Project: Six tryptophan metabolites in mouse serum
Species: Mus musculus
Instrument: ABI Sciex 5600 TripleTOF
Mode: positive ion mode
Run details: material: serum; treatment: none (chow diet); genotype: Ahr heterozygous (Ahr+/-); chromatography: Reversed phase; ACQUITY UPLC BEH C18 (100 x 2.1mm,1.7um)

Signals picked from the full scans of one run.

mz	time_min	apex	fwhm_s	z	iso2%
577.3500	11.83	3.1e2	13	-	-
553.2813	11.87	1.1e3	28	-	-
255.1592	11.87	8.9e2	10	-	-
531.2993	11.87	7.2e2	28	-	-
515.3057	11.87	5.3e2	26	-	-
371.1824	11.87	4.2e2	13	-	-
584.0724	11.87	3.0e2	16	-	-
459.2535	11.87	2.4e2	18	-	-
605.3309	11.87	2.4e2	16	-	-
502.2592	11.87	2.1e2	28	-	-
513.2856	11.92	8.1e2	34	-	-
447.3446	11.92	7.7e2	34	-	-
535.2733	11.92	6.5e2	36	-	-
413.3038	11.92	4.5e2	39	-	-
530.3124	11.92	4.3e2	21	-	-
211.1326	11.92	4.2e2	18	-	-
595.2348	11.92	3.9e2	18	-	-
471.3101	11.96	1.3e3	13	-	-
643.3460	11.96	1.1e3	21	1	-
561.2562	11.96	9.5e2	21	-	-
451.2506	11.96	9.4e2	18	1	-
477.2750	11.96	7.3e2	13	-	-
504.3059	11.96	6.2e2	13	-	-
525.2802	11.96	6.0e2	21	-	-
453.2991	11.96	5.2e2	23	-	-
512.3058	11.96	5.1e2	18	-	-
485.3262	11.96	3.1e2	23	-	-
489.3191	12.00	2.0e3	16	1	-
494.2949	12.00	4.6e2	21	-	-
649.3539	12.00	4.6e2	16	-	-
523.3256	12.00	4.2e2	26	-	-
239.1640	12.00	4.1e2	28	-	-
673.3491	12.00	3.7e2	16	-	-
433.2411	12.04	1.2e3	16	-	-
449.3222	12.04	8.7e2	13	1	-
415.2325	12.04	7.2e2	34	-	-
423.2863	12.04	6.8e2	18	-	-
275.1852	12.04	6.7e2	10	-	-
478.2627	12.04	5.7e2	26	-	-
435.2773	12.04	4.7e2	13	-	-
476.2807	12.04	4.6e2	21	-	-
478.2994	12.04	4.0e2	21	-	-
221.1531	12.04	3.8e2	18	-	-
287.1983	12.04	2.5e2	16	-	-
486.2897	12.04	2.5e2	26	-	-
226.1804	12.04	1.8e2	26	-	-
487.3012	12.09	1.6e3	28	-	-
383.2941	12.09	1.5e3	16	1	-
445.2392	12.09	1.5e3	16	-	-
452.3359	12.09	1.4e3	10	-	-
430.3010	12.09	1.3e3	13	-	-
401.3044	12.09	1.1e3	16	1	-
365.2829	12.09	1.1e3	16	-	-
922.5705	12.09	1.0e3	13	-	-
411.2897	12.09	7.2e2	16	-	-
491.2434	12.09	6.6e2	21	-	-
519.2938	12.09	5.3e2	16	-	-
589.3332	12.09	4.4e2	26	-	-
630.3336	12.09	4.4e2	39	-	-
459.3089	12.09	4.3e2	21	-	-
369.1877	12.09	3.7e2	18	-	-
399.3237	12.09	2.7e2	18	-	-
507.3390	12.09	2.6e2	21	-	-
621.3798	12.09	2.2e2	18	-	-
124.0867	12.09	1.6e2	13	-	-
530.2510	12.13	2.2e3	16	-	-
429.2976	12.13	1.8e3	16	-	-
377.2291	12.13	1.6e3	13	1	-
545.3136	12.13	1.0e3	31	-	-
585.3048	12.13	9.6e2	34	1	-
565.2837	12.13	6.7e2	16	1	-
580.3496	12.13	6.2e2	13	-	-
532.2680	12.13	5.9e2	21	-	-
574.2088	12.13	5.8e2	10	-	-
347.2719	12.13	5.5e2	18	-	-
563.3229	12.13	4.7e2	36	-	-
343.2195	12.13	4.1e2	16	-	-
475.3013	12.13	3.9e2	13	-	-
657.3559	12.13	3.6e2	16	-	-
633.3546	12.13	2.8e2	18	-	-
552.1903	12.13	2.7e2	21	-	-
493.2656	12.13	2.7e2	18	-	-
122.0958	12.13	2.7e2	39	-	-
335.2231	12.13	2.4e2	23	-	-
670.3264	12.13	2.3e2	13	-	-
631.3463	12.17	1.3e3	10	-	-
527.3019	12.17	1.2e3	31	-	-
439.3194	12.17	3.9e2	31	-	-
607.2855	12.17	3.7e2	18	-	-
467.2227	12.17	3.1e2	36	-	-
448.3472	12.17	3.0e2	28	-	-
279.1560	12.17	2.8e2	16	-	-
266.1721	12.17	1.9e2	21	-	-
417.3356	12.17	1.5e2	18	-	-
401.2256	12.22	7.4e2	21	-	-
411.3244	12.22	7.3e2	34	1	-
441.3352	12.22	3.2e2	21	-	-
83.9961	12.22	2.5e2	41	-	-
556.3613	12.26	1.4e3	16	-	-
448.2895	12.30	1.2e3	18	-	-
503.2333	12.30	5.5e2	18	-	-
540.3330	12.35	1.2e3	18	-	-
378.8787	12.39	1.9e3	8	-	-
576.3291	12.39	1.4e3	23	-	-
966.5087	12.39	1.1e3	21	-	-
213.1081	12.39	1.0e3	18	-	-
452.3357	12.39	9.3e2	10	-	-
436.2539	12.39	7.6e2	23	-	-
509.2407	12.39	4.9e2	16	-	-
504.2743	12.43	2.1e3	18	-	-
474.3271	12.43	2.0e3	18	-	-
539.2668	12.43	1.5e3	16	-	-
319.2273	12.43	8.1e2	28	-	-
540.2869	12.43	6.6e2	31	-	-
414.3033	12.48	2.4e3	8	-	-
631.3438	12.48	2.4e3	26	-	-
329.2313	12.48	2.2e3	13	-	-
390.2603	12.48	2.1e3	10	-	-
449.3247	12.48	1.5e3	18	-	-
506.2956	12.48	8.2e2	18	-	-
289.1215	12.48	4.6e2	18	-	-
437.2140	12.52	2.2e3	18	-	-
545.2704	12.52	1.6e3	13	1	-
553.2168	12.52	1.3e3	34	-	-
541.2785	12.52	9.7e2	21	-	-
269.6088	12.52	8.7e2	13	-	-
460.2891	12.52	8.2e2	13	-	-
488.6644	12.52	8.1e2	28	-	-
528.9127	12.52	5.0e2	21	-	-
118.0854	12.52	4.9e2	34	-	-
415.3187	12.56	2.4e3	28	-	-
656.3467	12.56	2.3e3	31	-	-
538.2514	12.56	1.7e3	41	-	-
441.2088	12.56	1.4e3	31	-	-
377.2293	12.56	1.2e3	13	-	-
473.2750	12.56	1.0e3	34	-	-
365.1937	12.56	8.1e2	31	-	-
280.1129	12.56	7.6e2	16	-	-
814.6345	12.56	6.7e2	16	-	-
486.2624	12.56	5.8e2	21	-	-
471.3057	12.61	2.0e3	31	-	-
397.2199	12.61	1.8e3	13	-	-
528.6612	12.61	1.4e3	23	-	-
472.3073	12.61	1.2e3	18	-	-
505.2793	12.61	1.1e3	36	-	-
429.3345	12.61	9.4e2	85	-	-
535.3160	12.61	8.7e2	18	-	-
577.3668	12.65	2.3e3	10	-	-
595.2392	12.65	6.6e2	34	-	-
441.3364	12.69	1.7e3	10	-	-
558.2207	12.69	1.3e3	31	-	-
491.3288	12.69	8.0e2	21	-	-
542.2569	12.69	6.5e2	16	-	-
596.2370	12.69	4.4e2	18	-	-
566.3224	12.74	2.3e3	10	-	-
443.2616	12.74	2.3e3	26	-	-
525.2821	12.74	1.6e3	13	-	-
545.3618	12.74	1.3e3	28	-	-
439.3188	12.74	7.3e2	18	-	-
471.5467	12.74	4.8e2	16	-	-
669.3241	12.78	1.6e3	13	-	-
509.2892	12.78	9.6e2	44	-	-
553.2810	12.78	7.8e2	57	-	-
399.2135	12.78	5.8e2	26	-	-
272.1317	12.78	5.0e2	31	-	-
607.3464	12.82	2.4e3	18	-	-
598.2530	12.82	1.5e3	26	-	-
438.3184	12.82	1.1e3	21	-	-
506.7932	12.82	1.1e3	16	-	-
591.3519	12.82	9.8e2	28	-	-
522.3429	12.82	9.3e2	34	-	-
539.2578	12.82	9.1e2	26	-	-
353.1575	12.82	6.4e2	62	-	-
527.2623	12.82	6.3e2	10	-	-
469.2901	12.82	6.0e2	31	-	-
547.8690	12.82	5.4e2	21	-	-
445.2932	12.82	5.3e2	26	-	-
283.1142	12.82	3.6e2	18	-	-
281.1182	12.86	2.0e3	26	-	-
649.3546	12.86	1.7e3	13	-	-
518.3335	12.86	1.4e3	18	-	-
282.1162	12.86	1.3e3	26	2	-
573.3404	12.86	1.1e3	31	-	-
661.3549	12.86	9.8e2	16	-	-
815.6833	12.86	9.6e2	18	-	-
595.2252	12.86	7.9e2	23	-	-
498.7141	12.86	6.5e2	21	-	-
393.2261	12.86	5.3e2	21	-	-
651.3883	12.86	4.3e2	16	-	-
599.2455	12.91	2.0e3	28	1	40
538.3351	12.91	1.4e3	16	-	-
589.2319	12.91	1.1e3	21	1	50
371.2584	12.91	1.1e3	28	-	-
567.0559	12.91	1.1e3	21	-	-
593.3788	12.91	9.5e2	23	-	-
515.3019	12.95	2.2e3	18	-	-
533.3147	12.95	2.0e3	18	-	-
539.2990	12.95	1.7e3	18	-	-
475.3375	12.95	1.4e3	23	-	-
384.3090	12.95	1.1e3	16	-	-
